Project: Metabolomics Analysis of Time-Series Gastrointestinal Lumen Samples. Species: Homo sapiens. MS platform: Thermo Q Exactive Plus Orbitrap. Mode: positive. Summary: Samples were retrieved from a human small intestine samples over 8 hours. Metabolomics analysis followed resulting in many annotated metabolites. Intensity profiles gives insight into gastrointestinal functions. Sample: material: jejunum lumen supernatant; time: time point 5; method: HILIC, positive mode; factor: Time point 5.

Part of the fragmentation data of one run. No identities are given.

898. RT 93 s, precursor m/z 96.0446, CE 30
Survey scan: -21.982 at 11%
mz INTENSITY
96.045 999
68.050 20

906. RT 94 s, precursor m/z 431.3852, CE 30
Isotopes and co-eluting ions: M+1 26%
mz INTENSITY
381.093 642
180.507 463
178.320 501
121.250 442
95.086 977
81.070 999

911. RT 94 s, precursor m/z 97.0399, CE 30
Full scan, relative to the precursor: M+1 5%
mz INTENSITY
97.040 999
69.045 386

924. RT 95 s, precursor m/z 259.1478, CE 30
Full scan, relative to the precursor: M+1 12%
mz INTENSITY
135.659 910
119.138 863
114.618 932
86.426 999
70.248 913
66.138 966
50.836 773

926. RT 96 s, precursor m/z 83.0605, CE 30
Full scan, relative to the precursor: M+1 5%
mz INTENSITY
83.061 999
56.050 20

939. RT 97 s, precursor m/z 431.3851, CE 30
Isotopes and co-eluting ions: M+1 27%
mz INTENSITY
228.195 488
95.086 999
93.070 531
83.086 499
81.070 910
80.059 381
67.054 473

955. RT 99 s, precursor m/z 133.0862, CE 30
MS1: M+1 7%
mz INTENSITY
89.060 999
76.214 267
69.190 265
50.068 238

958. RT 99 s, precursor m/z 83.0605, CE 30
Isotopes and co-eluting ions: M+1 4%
mz INTENSITY
83.060 999
56.050 22

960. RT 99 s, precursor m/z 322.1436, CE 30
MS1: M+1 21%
mz INTENSITY
149.626 999
104.812 923
72.151 935
64.345 893

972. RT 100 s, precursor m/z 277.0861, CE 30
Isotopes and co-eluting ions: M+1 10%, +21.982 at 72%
mz INTENSITY
202.484 132
197.038 999
135.355 118
100.757 111
67.607 107
65.572 148
63.036 103

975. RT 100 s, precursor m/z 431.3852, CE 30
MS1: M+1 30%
mz INTENSITY
163.149 794
107.086 570
95.086 999
81.070 968
56.039 445

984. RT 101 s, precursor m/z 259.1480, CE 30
mz INTENSITY
200.227 999
151.735 665
87.154 654

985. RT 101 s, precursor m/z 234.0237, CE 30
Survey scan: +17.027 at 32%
mz INTENSITY
234.024 165
154.076 126
152.071 999
110.060 136

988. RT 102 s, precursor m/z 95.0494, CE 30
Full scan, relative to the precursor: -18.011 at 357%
mz INTENSITY
95.049 999
67.054 509

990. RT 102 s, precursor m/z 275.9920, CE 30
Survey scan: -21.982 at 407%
mz INTENSITY
275.992 270
196.035 999

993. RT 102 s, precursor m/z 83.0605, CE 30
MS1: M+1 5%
mz INTENSITY
83.060 999
56.050 19

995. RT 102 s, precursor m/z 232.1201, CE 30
mz INTENSITY
152.071 999
110.060 110

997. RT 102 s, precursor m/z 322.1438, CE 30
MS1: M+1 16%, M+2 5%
mz INTENSITY
277.086 999
116.922 249
110.339 219
76.230 235
73.359 216
54.807 236
52.842 211

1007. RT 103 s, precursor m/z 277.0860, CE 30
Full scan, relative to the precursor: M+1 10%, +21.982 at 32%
mz INTENSITY
200.450 314
197.038 999
149.797 169
63.143 157
52.927 141

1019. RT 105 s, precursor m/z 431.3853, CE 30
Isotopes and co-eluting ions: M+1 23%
mz INTENSITY
425.069 566
175.149 584
173.132 578
163.149 597
117.935 492
116.027 484
86.108 556
83.086 542
81.070 999
59.030 484

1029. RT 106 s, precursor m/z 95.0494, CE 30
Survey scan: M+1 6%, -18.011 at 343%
mz INTENSITY
95.049 999
67.055 191

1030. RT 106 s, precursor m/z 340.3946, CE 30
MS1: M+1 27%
mz INTENSITY
340.395 999
85.101 7
85.095 8
60.081 22

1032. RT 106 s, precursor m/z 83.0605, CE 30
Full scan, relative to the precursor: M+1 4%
mz INTENSITY
83.061 999
56.050 22

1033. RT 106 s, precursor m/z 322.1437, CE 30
mz INTENSITY
309.916 735
203.398 746
202.672 999
139.588 671
108.158 665
89.551 658
82.568 645
70.576 703
66.510 659
63.207 713

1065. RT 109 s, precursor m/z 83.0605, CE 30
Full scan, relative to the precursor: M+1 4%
mz INTENSITY
83.061 999
56.050 21

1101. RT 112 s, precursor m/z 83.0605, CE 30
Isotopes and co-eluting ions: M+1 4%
mz INTENSITY
83.061 999
56.050 19

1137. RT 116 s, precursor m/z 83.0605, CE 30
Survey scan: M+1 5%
mz INTENSITY
83.061 999
56.050 22

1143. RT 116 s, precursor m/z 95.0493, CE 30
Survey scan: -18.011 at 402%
mz INTENSITY
95.049 999
67.054 832

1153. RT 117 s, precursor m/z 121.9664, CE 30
mz INTENSITY
81.070 562
79.054 999

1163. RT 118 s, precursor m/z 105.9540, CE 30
mz INTENSITY
64.928 999

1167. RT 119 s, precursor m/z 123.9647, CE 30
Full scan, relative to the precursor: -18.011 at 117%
mz INTENSITY
96.044 999
83.061 610

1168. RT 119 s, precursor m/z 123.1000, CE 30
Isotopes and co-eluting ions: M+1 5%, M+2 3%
mz INTENSITY
123.100 999
108.077 5
80.058 7

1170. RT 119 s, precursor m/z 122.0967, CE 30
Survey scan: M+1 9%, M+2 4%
mz INTENSITY
122.097 999
79.054 11

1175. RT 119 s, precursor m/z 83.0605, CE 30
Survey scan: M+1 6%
mz INTENSITY
83.061 999
56.050 22

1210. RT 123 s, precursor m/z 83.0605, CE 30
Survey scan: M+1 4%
mz INTENSITY
83.061 999
56.050 18

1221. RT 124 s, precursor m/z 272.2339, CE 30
mz INTENSITY
254.212 79
227.176 999
209.165 87
100.112 149

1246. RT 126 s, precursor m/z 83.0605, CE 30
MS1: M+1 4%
mz INTENSITY
83.061 999
56.050 20

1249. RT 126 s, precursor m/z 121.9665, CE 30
mz INTENSITY
107.073 572
81.070 507
79.054 999

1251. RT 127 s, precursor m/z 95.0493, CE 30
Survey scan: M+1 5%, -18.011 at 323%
mz INTENSITY
95.050 999
67.054 651

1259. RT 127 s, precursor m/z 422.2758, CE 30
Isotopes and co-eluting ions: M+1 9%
mz INTENSITY
215.165 250
197.155 411
179.143 999
161.133 263

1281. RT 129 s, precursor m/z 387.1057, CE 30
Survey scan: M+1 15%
mz INTENSITY
387.105 999
120.413 32
117.662 30
67.485 29
56.918 31

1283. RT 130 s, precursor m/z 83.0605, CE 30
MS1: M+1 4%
mz INTENSITY
83.060 999
56.050 21

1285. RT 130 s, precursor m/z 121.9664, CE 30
mz INTENSITY
81.070 640
79.054 999

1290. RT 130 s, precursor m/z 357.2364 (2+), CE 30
mz INTENSITY
385.137 83
340.207 80
290.480 70
221.138 92
177.112 286
133.086 606
105.135 72
102.068 138
93.803 65
89.894 73
89.060 999
79.157 68
76.641 65
73.028 85
67.695 80

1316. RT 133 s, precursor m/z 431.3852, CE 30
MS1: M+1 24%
mz INTENSITY
407.089 492
304.180 625
229.229 486
228.198 449
175.149 469
154.901 395
118.015 543
107.086 775
95.086 883
93.070 460
83.086 599
81.070 999
69.070 524
67.054 446

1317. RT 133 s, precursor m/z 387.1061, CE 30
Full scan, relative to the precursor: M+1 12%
mz INTENSITY
387.105 999
215.830 30
211.497 27
113.819 29

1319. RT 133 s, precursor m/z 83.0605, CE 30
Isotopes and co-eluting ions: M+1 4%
mz INTENSITY
83.061 999
56.050 21

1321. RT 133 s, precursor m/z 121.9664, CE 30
mz INTENSITY
107.073 560
81.070 520
79.054 999

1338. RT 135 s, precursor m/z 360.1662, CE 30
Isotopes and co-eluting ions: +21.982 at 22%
mz INTENSITY
304.182 314
229.337 175
197.391 999
138.724 227
111.178 182
102.919 184
98.662 165
67.668 193
61.237 169
55.564 196
51.715 201

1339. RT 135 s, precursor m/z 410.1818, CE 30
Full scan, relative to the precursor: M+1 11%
mz INTENSITY
309.233 999
158.241 748
100.823 797
74.172 704
57.016 732
51.941 838

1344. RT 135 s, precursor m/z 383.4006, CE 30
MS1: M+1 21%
mz INTENSITY
363.640 929
152.624 999
88.890 956
54.420 949
53.197 816
50.466 873

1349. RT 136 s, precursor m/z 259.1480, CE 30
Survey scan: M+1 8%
mz INTENSITY
223.035 893
150.695 999
111.324 794
57.415 810

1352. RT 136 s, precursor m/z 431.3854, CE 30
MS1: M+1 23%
mz INTENSITY
330.275 496
95.086 972
81.070 999

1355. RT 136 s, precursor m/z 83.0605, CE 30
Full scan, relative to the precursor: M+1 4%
mz INTENSITY
83.061 999
56.050 22

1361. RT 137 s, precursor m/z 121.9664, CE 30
mz INTENSITY
107.073 519
81.070 596
79.054 999

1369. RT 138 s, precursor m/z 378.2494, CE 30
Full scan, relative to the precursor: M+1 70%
mz INTENSITY
216.226 124
197.568 130
197.532 343
168.542 117
153.128 999
114.240 103
100.630 101
92.111 115

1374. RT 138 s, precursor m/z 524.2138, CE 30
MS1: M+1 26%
mz INTENSITY
314.344 999
230.548 920
189.563 799
123.813 801
90.737 721
87.792 995
66.404 816
63.286 718
62.307 819
60.944 739
60.838 781
56.144 755
53.309 998

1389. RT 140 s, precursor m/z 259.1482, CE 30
mz INTENSITY
202.128 976
112.118 787
94.557 999
63.288 871

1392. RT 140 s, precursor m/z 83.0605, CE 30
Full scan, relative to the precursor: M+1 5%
mz INTENSITY
83.061 999
56.050 20

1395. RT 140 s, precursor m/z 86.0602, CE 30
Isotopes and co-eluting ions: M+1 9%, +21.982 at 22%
mz INTENSITY
86.060 999
69.034 28

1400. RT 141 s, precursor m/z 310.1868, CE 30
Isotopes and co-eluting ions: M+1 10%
mz INTENSITY
97.102 999
83.086 929
67.013 750

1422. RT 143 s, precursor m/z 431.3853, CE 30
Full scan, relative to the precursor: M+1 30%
mz INTENSITY
402.799 628
228.196 946
210.228 530
193.159 564
105.915 617
103.062 577
95.086 956
83.086 994
81.070 999

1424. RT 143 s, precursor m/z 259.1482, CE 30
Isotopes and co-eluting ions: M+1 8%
mz INTENSITY
126.917 851
123.453 858
88.301 999
71.334 755
60.162 744
58.243 768
